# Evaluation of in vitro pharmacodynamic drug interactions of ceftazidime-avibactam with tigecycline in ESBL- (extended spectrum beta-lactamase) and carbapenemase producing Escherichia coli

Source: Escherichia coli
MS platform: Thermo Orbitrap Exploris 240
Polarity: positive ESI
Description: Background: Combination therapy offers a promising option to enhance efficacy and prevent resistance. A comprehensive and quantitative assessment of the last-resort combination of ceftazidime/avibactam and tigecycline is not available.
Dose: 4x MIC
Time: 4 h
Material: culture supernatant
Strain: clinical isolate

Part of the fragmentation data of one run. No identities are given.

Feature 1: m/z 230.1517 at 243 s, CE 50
[70.065,100%],
[71.068,52%]

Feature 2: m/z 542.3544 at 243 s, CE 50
[70.065,100%],
[191.979,72%],
[277.920,69%],
[282.349,83%]

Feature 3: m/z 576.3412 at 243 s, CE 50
[70.065,100%],
[114.099,25%],
[164.196,23%],
[442.027,25%]

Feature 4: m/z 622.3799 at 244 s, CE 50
[70.065,100%],
[86.097,23%],
[229.155,19%],
[584.698,14%]

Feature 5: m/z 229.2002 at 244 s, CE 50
[70.065,100%]

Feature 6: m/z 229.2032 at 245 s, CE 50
[70.065,100%]

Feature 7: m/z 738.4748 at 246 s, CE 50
[107.950,18%],
[116.071,32%],
[213.123,100%],
[225.962,21%]

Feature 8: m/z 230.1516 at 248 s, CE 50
[70.065,100%],
[71.068,51%]

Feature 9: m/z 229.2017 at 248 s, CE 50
[70.065,100%]

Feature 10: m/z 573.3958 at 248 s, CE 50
[155.139,64%],
[225.160,63%],
[242.186,100%],
[315.854,59%]

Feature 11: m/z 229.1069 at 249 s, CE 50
[70.065,100%]

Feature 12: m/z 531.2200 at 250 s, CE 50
[70.065,100%],
[114.131,36%],
[120.082,49%],
[262.172,38%]

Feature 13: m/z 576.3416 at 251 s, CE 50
[65.319,13%],
[70.065,45%],
[70.361,13%],
[81.433,15%],
[219.934,14%],
[228.418,100%]

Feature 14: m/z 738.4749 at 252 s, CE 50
[116.071,27%],
[196.833,23%],
[213.123,100%],
[269.726,27%]

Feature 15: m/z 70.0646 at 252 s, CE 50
[41.038,1%],
[43.054,1%],
[68.049,1%],
[70.065,100%]

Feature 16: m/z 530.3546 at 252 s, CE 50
[70.065,100%],
[80.945,38%],
[178.154,38%],
[371.654,37%]

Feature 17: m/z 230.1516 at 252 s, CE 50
[70.065,100%],
[71.068,52%]

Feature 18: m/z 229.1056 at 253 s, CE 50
[70.065,100%]

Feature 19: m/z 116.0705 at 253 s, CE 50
[70.065,100%],
[116.071,20%]

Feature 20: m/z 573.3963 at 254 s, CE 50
[70.065,39%],
[86.097,44%],
[113.108,37%],
[197.166,42%],
[225.159,84%],
[228.055,30%],
[242.187,100%]

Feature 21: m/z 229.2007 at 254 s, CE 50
[70.065,100%]

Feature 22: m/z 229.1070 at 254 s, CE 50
[70.065,100%]

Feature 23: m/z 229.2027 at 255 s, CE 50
[70.065,100%]

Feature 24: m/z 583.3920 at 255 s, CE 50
[70.065,11%],
[72.081,3%],
[74.071,100%],
[213.123,11%]

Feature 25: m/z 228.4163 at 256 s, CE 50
[70.065,100%]

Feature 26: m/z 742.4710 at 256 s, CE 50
[91.533,13%],
[93.774,11%],
[191.046,11%],
[228.377,24%],
[228.424,100%],
[228.480,15%]

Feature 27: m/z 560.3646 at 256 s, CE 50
[62.371,4%],
[70.065,100%],
[86.096,9%],
[228.411,60%],
[229.154,26%]

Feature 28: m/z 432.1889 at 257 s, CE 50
[62.196,26%],
[70.065,60%],
[81.539,29%],
[87.473,32%],
[94.996,36%],
[105.809,26%],
[210.991,28%],
[228.401,92%],
[228.433,100%],
[373.630,33%]

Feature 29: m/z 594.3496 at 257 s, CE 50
[70.065,100%],
[89.005,34%],
[149.952,35%],
[219.277,34%]

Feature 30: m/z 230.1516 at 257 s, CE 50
[70.065,100%],
[71.068,50%]

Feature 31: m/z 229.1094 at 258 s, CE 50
[70.065,100%]

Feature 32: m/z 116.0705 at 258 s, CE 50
[70.065,100%],
[116.071,19%]

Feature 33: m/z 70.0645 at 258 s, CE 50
[43.054,1%],
[68.049,1%],
[70.065,100%]

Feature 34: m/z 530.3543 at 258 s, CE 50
[70.065,100%],
[193.805,31%],
[252.318,33%],
[403.893,27%]

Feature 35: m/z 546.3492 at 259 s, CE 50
[70.065,100%],
[74.072,28%],
[178.787,24%],
[436.199,24%]

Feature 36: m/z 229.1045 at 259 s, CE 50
[70.065,100%]

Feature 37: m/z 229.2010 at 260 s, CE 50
[70.065,100%]

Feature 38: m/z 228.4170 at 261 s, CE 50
[70.065,100%]

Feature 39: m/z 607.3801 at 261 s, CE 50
[91.054,99%],
[120.080,63%],
[259.145,89%],
[276.170,100%],
[461.522,39%],
[492.450,38%]

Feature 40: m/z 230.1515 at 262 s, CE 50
[70.065,100%],
[71.068,51%]

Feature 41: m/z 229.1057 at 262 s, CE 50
[70.065,100%]

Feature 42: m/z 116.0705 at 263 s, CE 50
[70.065,100%],
[116.071,20%]

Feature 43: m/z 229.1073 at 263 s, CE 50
[70.065,100%]

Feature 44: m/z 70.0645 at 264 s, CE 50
[41.039,1%],
[43.054,1%],
[68.049,1%],
[70.065,100%]

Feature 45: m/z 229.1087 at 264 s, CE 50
[70.065,100%]

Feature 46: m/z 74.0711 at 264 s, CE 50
[43.029,6%],
[46.722,3%],
[52.913,3%],
[56.049,30%],
[57.033,17%],
[57.045,100%],
[74.071,83%]

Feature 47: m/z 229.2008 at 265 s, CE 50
[70.065,100%]

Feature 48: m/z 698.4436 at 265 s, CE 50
[80.768,10%],
[127.087,13%],
[155.081,12%],
[228.396,26%],
[228.428,100%],
[310.534,10%],
[593.108,14%]

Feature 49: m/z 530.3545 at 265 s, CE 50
[70.065,100%],
[86.097,58%],
[349.782,35%],
[410.169,38%]

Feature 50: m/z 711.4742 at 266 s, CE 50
[127.087,100%],
[155.082,52%],
[254.151,38%],
[308.078,45%],
[321.051,41%]

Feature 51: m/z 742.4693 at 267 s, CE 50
[171.936,14%],
[228.417,100%],
[397.025,14%],
[468.651,16%]

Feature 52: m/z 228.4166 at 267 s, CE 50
[70.065,100%]

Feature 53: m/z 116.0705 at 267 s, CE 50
[70.065,100%],
[116.071,19%]

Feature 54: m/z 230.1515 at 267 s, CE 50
[70.065,100%],
[71.068,54%]

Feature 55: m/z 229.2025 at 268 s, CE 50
[70.065,100%]

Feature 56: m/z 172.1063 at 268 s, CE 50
[44.050,4%],
[44.572,5%],
[109.075,14%],
[126.101,100%],
[140.671,3%]

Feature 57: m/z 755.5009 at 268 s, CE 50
[222.116,100%],
[458.858,91%],
[508.279,100%],
[616.042,100%]

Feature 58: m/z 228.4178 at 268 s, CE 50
[70.065,100%]

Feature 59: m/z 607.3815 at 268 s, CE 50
[70.065,100%],
[82.110,67%],
[91.054,64%],
[119.859,66%],
[392.859,67%],
[598.281,79%]

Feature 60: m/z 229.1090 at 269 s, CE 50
[70.065,100%]

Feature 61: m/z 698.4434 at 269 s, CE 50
[127.087,100%],
[134.959,76%],
[153.925,66%],
[155.081,87%],
[254.148,77%]

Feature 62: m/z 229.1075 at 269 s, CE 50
[70.065,100%]

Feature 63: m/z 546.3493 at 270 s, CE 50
[70.065,100%],
[72.081,31%],
[118.134,32%],
[213.769,29%]

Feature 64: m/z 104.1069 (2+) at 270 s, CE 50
[56.049,15%],
[58.065,3%],
[60.081,20%],
[61.011,14%],
[89.343,1%],
[104.107,100%],
[132.290,1%],
[145.857,1%],
[173.511,1%],
[178.233,1%],
[191.306,1%],
[199.557,1%]

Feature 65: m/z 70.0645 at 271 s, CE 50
[41.038,1%],
[43.054,1%],
[68.049,1%],
[70.065,100%]

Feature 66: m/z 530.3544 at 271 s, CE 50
[70.065,100%],
[72.081,69%],
[86.097,62%],
[166.848,32%],
[385.115,35%]

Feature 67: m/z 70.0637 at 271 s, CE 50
[43.054,1%],
[68.049,1%],
[70.065,100%]

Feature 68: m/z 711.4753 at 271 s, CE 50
[88.049,38%],
[127.087,100%],
[150.161,34%],
[155.082,79%],
[198.839,35%]

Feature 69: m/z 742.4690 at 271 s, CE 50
[81.795,35%],
[106.343,35%],
[228.427,100%]

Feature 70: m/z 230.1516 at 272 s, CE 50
[70.065,100%],
[71.068,52%]

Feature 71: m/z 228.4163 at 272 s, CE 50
[70.065,100%],
[86.096,2%]

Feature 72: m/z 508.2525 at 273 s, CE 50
[70.066,68%],
[71.095,56%],
[79.064,63%],
[283.691,56%],
[508.256,100%]

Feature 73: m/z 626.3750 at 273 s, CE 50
[70.065,83%],
[86.096,100%],
[110.033,57%],
[136.075,57%],
[173.128,79%]

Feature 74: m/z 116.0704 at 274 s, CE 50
[70.065,100%],
[116.071,19%]

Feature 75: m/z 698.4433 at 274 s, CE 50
[127.086,100%],
[155.081,83%],
[201.034,68%],
[372.118,70%],
[611.278,80%]

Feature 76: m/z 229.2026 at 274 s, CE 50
[70.065,100%],
[86.096,4%],
[116.071,2%]

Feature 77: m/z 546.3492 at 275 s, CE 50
[70.065,100%],
[86.097,30%],
[116.071,50%],
[528.634,27%]

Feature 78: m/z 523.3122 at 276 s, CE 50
[70.065,100%],
[94.030,59%],
[120.081,88%],
[120.129,80%],
[203.062,66%],
[394.332,61%]

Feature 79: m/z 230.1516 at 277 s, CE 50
[70.065,100%],
[71.068,54%],
[86.096,4%],
[87.100,4%],
[116.071,4%],
[117.074,4%]

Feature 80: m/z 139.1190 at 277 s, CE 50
[47.053,19%],
[53.673,5%],
[65.009,5%],
[67.666,5%],
[71.863,5%],
[77.297,5%],
[85.178,5%],
[90.228,5%],
[92.110,100%],
[95.372,6%],
[98.237,5%]

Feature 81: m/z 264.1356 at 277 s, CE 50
[70.065,100%],
[71.068,37%]

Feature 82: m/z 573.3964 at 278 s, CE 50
[65.082,54%],
[70.065,54%],
[86.096,100%],
[225.159,71%]

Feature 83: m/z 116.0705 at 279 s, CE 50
[70.065,100%],
[116.071,18%]

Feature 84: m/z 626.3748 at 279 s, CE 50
[70.065,72%],
[86.096,100%],
[136.077,51%],
[173.130,49%],
[310.683,42%],
[348.938,39%],
[436.497,49%],
[528.985,45%]

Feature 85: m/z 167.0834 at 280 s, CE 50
[94.073,3%],
[103.054,3%],
[104.057,15%],
[108.053,3%],
[120.081,16%],
[121.084,100%],
[132.053,2%]

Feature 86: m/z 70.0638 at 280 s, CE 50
[43.054,1%],
[68.049,1%],
[70.065,100%]

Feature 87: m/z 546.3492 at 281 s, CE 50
[70.065,100%],
[86.096,13%],
[98.395,11%],
[228.410,90%]

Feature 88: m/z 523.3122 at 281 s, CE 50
[62.501,15%],
[70.066,23%],
[82.460,15%],
[120.081,56%],
[228.425,100%],
[236.687,16%],
[353.568,14%],
[485.173,15%]

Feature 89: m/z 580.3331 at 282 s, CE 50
[64.557,6%],
[70.065,31%],
[94.797,7%],
[98.800,7%],
[102.799,6%],
[138.823,5%],
[228.418,100%],
[263.140,7%]

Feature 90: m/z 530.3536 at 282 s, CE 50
[70.065,73%],
[72.081,40%],
[82.023,31%],
[86.097,100%],
[134.126,34%],
[222.011,35%],
[229.154,35%],
[433.474,32%]

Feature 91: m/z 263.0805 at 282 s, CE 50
[70.065,100%]
